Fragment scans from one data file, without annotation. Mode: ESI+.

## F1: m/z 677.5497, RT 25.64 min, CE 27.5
m/z,интенсивность
59.0606,83
60.0557,38
81.0697,74
93.0698,70
95.0854,100
105.0699,58
107.0855,79
107.9666,95
109.1011,59
119.0854,47
121.1010,80
123.1167,42
133.1011,40
135.1166,41
147.1168,47
149.1322,35
159.1168,38
161.1325,48
173.1324,30
175.1482,35
184.0732,42
356.3882,69

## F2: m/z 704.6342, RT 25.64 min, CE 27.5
m/z,интенсивность
59.0606,42
60.0559,91
67.0543,31
81.0698,100
93.0697,49
95.0853,95
107.0852,62
107.9666,63
109.1011,91
119.0856,40
121.1011,75
123.1169,33
133.1013,38
135.1167,44
147.1165,40
149.1321,46
184.0738,33

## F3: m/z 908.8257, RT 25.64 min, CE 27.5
m/z,интенсивность
71.0854,37
81.0697,100
83.0855,57
93.0698,39
95.0855,95
97.1011,66
107.0853,48
109.1012,54
111.1170,53
119.0854,38
121.1009,52
123.1167,38
135.1166,47
149.1324,47

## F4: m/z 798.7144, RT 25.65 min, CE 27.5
m/z,интенсивность
81.0698,100
93.0698,71
95.0854,97
107.0853,52
109.1009,84
119.0856,51
121.1009,82
149.1324,48

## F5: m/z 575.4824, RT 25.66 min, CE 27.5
m/z,интенсивность
81.0698,100
95.0853,99
107.0853,56
109.1011,56
161.1322,50

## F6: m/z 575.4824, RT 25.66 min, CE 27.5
m/z,интенсивность
81.0699,96
93.0695,67
95.0854,100
109.1011,73

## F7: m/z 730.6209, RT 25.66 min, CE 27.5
m/z,интенсивность
60.0559,26
67.0545,36
81.0698,100
85.0648,34
93.0697,71
95.0854,98
105.0698,55
107.0852,59
109.1011,77
119.0852,46
121.1012,78
123.1165,30
133.1007,43
135.1168,48
145.1010,26
147.1171,34
149.1322,48
161.1323,47
163.1482,35
227.1275,28

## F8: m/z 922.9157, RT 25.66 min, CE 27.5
m/z,интенсивность
71.0855,100
81.0697,56
85.1011,81
95.0854,49
102.1276,46
369.3501,33
649.6452,42

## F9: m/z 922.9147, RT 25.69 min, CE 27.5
m/z,интенсивность
71.0855,100
81.0696,41
85.1010,89
95.0853,67
97.1010,33
649.6412,48

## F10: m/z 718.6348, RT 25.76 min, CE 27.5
m/z,интенсивность
68.7933,44
184.0734,49
369.3522,100

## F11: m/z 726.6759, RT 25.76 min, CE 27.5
m/z,интенсивность
98.3444,20
102.1276,100

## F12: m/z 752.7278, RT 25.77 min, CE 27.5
m/z,интенсивность
98.3433,73
369.3531,100
